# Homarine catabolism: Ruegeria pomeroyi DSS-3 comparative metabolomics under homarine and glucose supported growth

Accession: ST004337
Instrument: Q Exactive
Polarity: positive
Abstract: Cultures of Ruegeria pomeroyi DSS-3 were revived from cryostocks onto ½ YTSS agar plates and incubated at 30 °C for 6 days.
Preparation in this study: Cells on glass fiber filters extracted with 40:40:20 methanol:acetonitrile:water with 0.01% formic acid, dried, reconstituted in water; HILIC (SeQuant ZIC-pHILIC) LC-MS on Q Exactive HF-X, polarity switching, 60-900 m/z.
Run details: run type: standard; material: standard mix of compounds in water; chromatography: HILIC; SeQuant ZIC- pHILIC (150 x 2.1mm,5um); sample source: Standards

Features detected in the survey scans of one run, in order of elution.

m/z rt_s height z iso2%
290.1233 100 4.4e4 - -
174.1125 100 4.2e4 - -
169.0496 100 3.8e4 - -
133.0319 100 3.2e4 - -
109.0652 100 2.9e4 - -
316.2848 100 2.7e4 - -
378.1759 101 1.4e5 - -
151.1792 101 1.1e5 - -
229.1071 101 8.3e4 - -
172.0968 101 6.9e4 - -
259.1176 101 6.8e4 - -
259.1290 101 5.7e4 - -
378.2118 101 4.1e4 - -
153.0911 101 3.6e4 - -
144.1384 101 2.6e4 - -
348.2018 102 7.1e4 - -
171.0652 102 7.0e4 - -
187.0601 102 6.7e4 - -
197.1173 102 6.5e4 - -
282.1810 102 6.3e4 - -
189.0758 102 5.7e4 - -
285.2004 102 4.8e4 - -
315.1051 102 4.5e4 - -
171.1016 102 3.1e4 - -
483.2852 102 2.7e4 - -
114.0553 103 4.5e4 - -
335.1529 103 3.6e4 - -
159.0765 103 3.3e4 - -
145.9856 103 3.2e4 - -
274.1285 103 3.1e4 - -
311.2329 103 2.3e4 - -
226.1801 104 8.3e4 - -
244.1909 104 7.0e4 - -
235.1177 104 6.4e4 - -
198.1853 104 6.2e4 - -
482.2819 104 5.1e4 - -
228.1231 104 4.9e4 - -
179.1179 104 4.9e4 - -
186.1125 104 4.1e4 - -
150.0914 104 3.2e4 - -
193.1586 104 2.3e4 - -
134.0813 105 2.0e5 - -
248.0951 105 1.7e5 - -
311.1025 105 1.6e5 - -
157.1336 105 1.1e5 - -
218.0811 105 7.9e4 - -
111.0808 105 4.7e4 - -
144.0655 105 3.1e4 - -
273.0735 106 1.3e5 - -
95.0860 106 1.0e5 - -
293.1706 106 9.5e4 - -
136.0969 106 9.2e4 - -
296.1705 106 4.2e4 - -
157.0973 106 3.1e4 - -
76.0764 106 2.8e4 - -
193.1438 106 2.7e4 - -
85.0403 106 2.6e4 - -
210.0583 106 2.5e4 - -
188.0918 107 2.7e5 - -
243.0840 107 2.4e5 - -
158.0813 107 1.4e5 - -
116.1073 107 7.1e4 - -
275.1307 107 6.3e4 - -
343.2954 107 5.8e4 - -
437.2646 107 5.0e4 - -
243.2068 107 3.2e4 - -
288.1439 107 2.6e4 - -
73.0655 107 2.5e4 - -
211.1693 107 2.4e4 - -
185.1286 107 2.3e4 - -
278.1235 108 8.2e4 - -
260.1131 108 6.4e4 - -
239.1257 108 4.0e4 - -
237.1034 108 3.7e4 - -
208.1696 108 3.7e4 - -
167.0928 108 2.7e4 - -
183.1017 108 2.2e4 - -
169.0860 109 2.7e4 - -
277.1389 109 2.2e4 - -
257.0422 110 2.3e5 1 -
229.1715 110 1.0e5 - -
135.1017 110 5.0e4 - -
263.0502 110 4.0e4 - -
222.0974 110 4.0e4 - -
226.8656 110 2.9e4 - -
383.3995 110 2.9e4 - -
166.0646 110 2.7e4 - -
72.0451 110 2.6e4 - -
136.1573 110 2.4e5 - -
128.1071 110 9.8e4 - -
273.3197 110 4.1e4 - -
493.3272 110 3.0e4 - -
117.1025 110 3.0e4 - -
140.1070 110 3.0e4 - -
269.2946 110 2.7e4 - -
97.9918 110 2.3e4 - -
178.1901 111 1.3e5 - -
205.1072 111 1.1e5 - -
227.0890 111 1.1e5 - -
250.1650 111 3.9e4 - -
197.1286 111 3.6e4 - -
154.1227 111 3.4e4 - -
388.2540 111 3.2e4 - -
185.0810 111 2.6e4 - -
308.1704 111 2.5e4 - -
141.1023 111 2.4e4 - -
245.1020 112 8.7e4 - -
274.2740 112 5.6e4 - -
174.1650 112 5.4e4 - -
180.1020 112 5.4e4 - -
109.0764 112 3.8e4 - -
285.0949 112 3.6e4 - -
302.1961 112 3.6e4 - -
166.0977 112 3.4e4 - -
223.0457 112 3.1e4 - -
336.1653 113 2.1e5 1 -
176.1282 113 2.1e5 - -
98.0605 113 8.3e4 - -
153.0522 113 8.0e4 - -
194.0790 113 6.9e4 - -
487.1786 113 6.7e4 - -
306.1910 113 6.2e4 - -
336.3261 113 5.9e4 - -
344.2280 113 4.4e4 - -
105.0551 113 4.1e4 - -
362.1810 113 3.4e4 - -
230.1751 113 3.0e4 - -
466.1718 113 3.0e4 - -
178.9703 113 2.9e4 - -
233.0727 113 2.6e4 - -
438.2125 113 2.3e4 - -
262.2376 113 2.1e4 - -
120.0658 114 2.3e5 - -
277.1283 114 2.3e5 - -
322.1861 114 2.0e5 - -
294.1546 114 1.8e5 1 -
191.0915 114 1.0e5 - -
315.0841 114 6.1e4 - -
137.0822 114 5.2e4 - -
170.0925 114 5.1e4 - -
141.0771 114 4.3e4 - -
155.0928 114 4.0e4 - -
99.0670 114 4.0e4 - -
152.0819 114 3.7e4 - -
126.0552 114 3.6e4 - -
116.0822 114 3.5e4 - -
127.0755 114 3.5e4 - -
350.1446 114 3.4e4 - -
187.1442 114 3.2e4 - -
400.2441 114 3.2e4 - -
108.0560 114 3.1e4 - -
326.0600 114 3.1e4 - -
163.0979 114 3.0e4 - -
139.0975 114 3.0e4 - -
169.1085 114 2.9e4 - -
127.0616 114 2.9e4 - -
162.1123 114 2.8e4 - -
112.1124 114 2.7e4 - -
224.1645 114 2.3e4 - -
195.0879 114 2.2e4 - -
156.1132 114 2.2e4 - -
212.1646 114 2.2e4 - -
202.1076 114 2.2e4 - -
158.0925 114 2.2e4 - -
300.0263 115 1.7e5 - -
320.1342 115 1.2e5 - -
262.1289 115 1.2e5 - -
392.1551 115 7.8e4 - -
290.1597 115 5.9e4 - -
380.1915 115 4.8e4 - -
304.9820 115 3.8e4 - -
125.0212 115 3.6e4 - -
225.1796 115 3.5e4 - -
66.0346 115 3.1e4 - -
328.0580 115 3.1e4 - -
162.1278 115 2.5e4 - -
262.1439 115 2.5e4 - -
180.9683 115 2.5e4 - -
211.1695 115 2.1e4 - -
298.0284 116 1.5e5 - -
289.0917 116 1.4e5 1 -
348.1654 116 4.5e4 - -
286.1801 116 4.4e4 - -
302.9839 116 3.6e4 - -
267.0840 116 3.2e4 - -
139.0503 116 2.8e4 - -
141.0547 116 2.7e4 - -
347.1449 117 2.0e5 1 -
327.0477 117 1.0e5 - -
300.2016 117 4.7e4 - -
172.1332 118 2.4e4 - -
239.1952 118 2.2e4 - -
143.1068 118 2.1e4 - -
219.1752 119 1.3e5 - -
281.2536 119 5.6e4 - -
220.1818 119 5.5e4 - -
245.1824 119 2.4e4 - -
205.1898 120 1.1e5 - -
239.1488 120 8.5e4 - -
256.1754 120 4.0e4 - -
243.1227 120 2.7e4 - -
253.1048 120 2.5e4 - -
222.1941 120 2.4e4 - -
271.0793 121 4.8e4 - -
316.1883 121 4.4e4 - -
191.1180 121 3.3e4 - -
306.1547 121 2.7e4 - -
236.0732 121 2.6e4 - -
128.9537 122 8.5e4 - -
225.0734 122 8.2e4 - -
392.2875 122 4.1e4 - -
153.0659 122 2.3e4 - -
136.0870 123 3.4e4 - -
144.9275 123 3.2e4 - -
149.0822 123 3.1e4 - -
153.0910 123 2.1e4 - -
88.0763 124 2.6e5 - -
95.0497 124 5.4e4 - -
222.1125 124 4.0e4 - -
396.3948 124 2.9e4 - -
213.0758 125 2.1e5 - -
318.1548 125 1.9e5 1 -
152.1282 125 1.1e5 - -
135.1017 125 1.0e5 - -
157.0836 125 4.7e4 - -
117.0912 125 4.0e4 - -
193.1337 125 3.3e4 - -
266.1386 125 3.3e4 - -
331.1499 125 2.9e4 - -
279.1589 125 2.8e4 - -
376.1600 125 2.8e4 - -
424.3629 125 2.2e4 - -
107.0495 125 2.1e4 - -
269.0422 125 1.7e5 1 -
289.1394 125 1.2e5 - -
147.1016 125 5.8e4 - -
311.0527 125 5.2e4 - -
304.1754 125 3.7e4 - -
273.0967 125 3.5e4 - -
137.0823 125 2.4e4 - -
334.3103 125 2.1e4 - -
295.0788 126 1.7e5 1 -
120.0810 126 1.0e5 - -
208.0969 126 9.8e4 - -
166.0864 126 6.5e4 - -
212.1492 126 4.0e4 - -
155.1179 126 3.8e4 - -
200.1281 126 2.8e4 - -
121.0651 126 2.7e4 - -
195.1229 127 1.8e5 - -
135.0666 127 1.7e5 - -
198.1489 127 5.3e4 - -
313.0892 127 2.1e4 - -
195.0687 128 1.8e5 - -
192.9907 128 9.5e4 - -
329.2224 128 4.0e4 - -
308.1339 128 3.5e4 - -
279.1442 128 3.2e4 - -
137.1074 128 2.7e4 - -
147.0029 128 2.4e4 - -
245.1020 128 2.3e4 - -
165.1468 128 2.3e4 - -
101.1078 128 2.1e4 - -
216.1593 128 2.1e4 - -
132.1020 129 1.8e5 - -
138.0914 129 1.5e5 - -
296.1703 129 8.6e4 - -
292.1537 129 7.8e4 - -
144.1020 129 6.0e4 - -
145.9856 129 2.7e4 - -
219.1229 129 2.7e4 - -
211.1077 129 2.2e4 - -
219.0863 130 1.6e5 - -
280.1391 130 1.3e5 - -
292.1751 130 1.0e5 - -
162.1126 130 9.3e4 - -
158.0812 130 7.7e4 - -
452.1562 130 6.9e4 - -
258.1337 130 4.6e4 - -
479.2001 130 3.4e4 - -
319.0453 130 3.3e4 - -
282.0947 130 2.3e4 - -
150.0268 130 2.2e4 - -
250.1286 131 2.0e5 - -
138.0662 131 1.5e5 - -
181.0260 131 1.4e5 - -
139.0366 131 1.3e5 - -
98.0605 131 1.1e5 - -
125.0211 131 8.2e4 - -
198.0527 131 5.3e4 - -
126.0551 131 5.1e4 - -
133.0762 131 4.2e4 - -
202.0534 131 3.5e4 - -
244.1907 131 2.1e4 - -
129.0548 132 1.4e5 - -
101.0238 132 7.8e4 - -
147.0653 132 6.3e4 - -
304.1026 132 3.3e4 - -
175.1792 133 2.5e5 - -
156.1020 133 2.0e5 - -
429.1730 133 1.8e5 - -
288.0901 133 1.8e5 - -
257.1517 133 1.7e5 - -
261.1210 133 1.6e5 - -
319.0783 133 1.6e5 - -
130.1592 133 1.5e5 - -
73.0114 133 1.3e5 - -
429.1367 133 9.4e4 - -
421.1084 133 7.8e4 - -
101.0060 133 5.9e4 - -
285.0945 133 5.2e4 - -
176.1394 133 5.2e4 - -
256.1656 133 4.6e4 - -
422.1452 133 4.0e4 - -
106.0655 133 3.6e4 - -
247.1290 134 2.8e5 - -
174.1125 134 2.6e5 - -
410.2021 134 2.3e5 - -
262.1289 134 2.3e5 - -
102.0554 134 2.2e5 - -
424.2177 134 2.0e5 - -
299.0618 134 2.0e5 - -
99.0445 134 1.9e5 - -
293.0630 134 1.8e5 - -
243.0839 134 1.7e5 - -
415.1575 134 1.7e5 - -
133.0860 134 1.7e5 - -
438.1971 134 1.7e5 - -
227.0891 134 1.6e5 - -
252.0842 134 1.6e5 - -
168.1232 134 1.5e5 - -
399.1263 134 1.4e5 - -
144.0656 134 1.3e5 - -
443.1523 134 1.2e5 - -
232.1183 134 1.2e5 - -
387.1626 134 1.2e5 - -
230.1023 134 1.1e5 - -
207.0998 134 7.4e4 - -
316.1391 134 6.6e4 - -
100.0220 134 6.6e4 - -
119.0318 134 6.5e4 - -
262.1648 134 6.4e4 - -
293.1424 134 5.9e4 - -
228.1230 134 5.3e4 - -
152.0707 134 5.1e4 - -
149.0598 134 5.1e4 - -
142.0863 134 5.0e4 - -
316.2845 134 4.2e4 - -
276.1077 134 4.2e4 - -
445.1656 134 4.2e4 - -
202.1802 134 4.1e4 - -
91.0371 134 4.0e4 - -
123.9159 134 3.8e4 - -
237.0729 134 3.7e4 - -
343.2016 134 3.6e4 - -
119.0297 134 2.8e4 - -
167.1068 134 2.5e4 - -
239.1252 135 1.9e5 - -
225.2074 135 1.4e5 - -
281.0986 135 1.3e5 - -
244.1180 135 1.3e5 - -
268.1036 135 1.2e5 - -
277.1545 135 1.0e5 - -
424.1813 135 9.4e4 - -
315.3006 135 7.1e4 - -
149.0268 135 7.0e4 - -
179.0361 135 6.8e4 - -
289.0349 135 6.6e4 - -
142.1227 135 6.6e4 - -
160.0969 135 5.8e4 - -
167.0373 135 5.7e4 - -
186.1125 135 5.3e4 - -
257.1357 135 4.5e4 - -
204.1235 135 4.3e4 - -
82.0657 135 3.8e4 - -
67.0424 135 3.5e4 - -
86.0606 136 2.7e5 - -
128.0820 136 2.7e5 - -
125.0823 136 2.6e5 - -
85.0766 136 2.4e5 - -
87.0923 136 2.3e5 - -
99.0558 136 2.3e5 - -
114.0665 136 2.2e5 - -
102.0666 136 2.1e5 - -
89.0715 136 2.1e5 - -
125.0711 136 1.9e5 - -
113.0713 136 1.9e5 - -
156.0768 136 1.9e5 - -
100.0510 136 1.8e5 - -
103.0870 136 1.8e5 - -
131.0816 136 1.8e5 - -
175.0602 136 1.7e5 - -
126.1027 136 1.7e5 - -
220.1182 136 1.6e5 - -
153.0771 136 1.6e5 - -
111.0920 136 1.6e5 - -
138.1027 136 1.5e5 - -
75.0560 136 1.5e5 - -
145.0972 136 1.5e5 - -
111.0557 136 1.5e5 - -
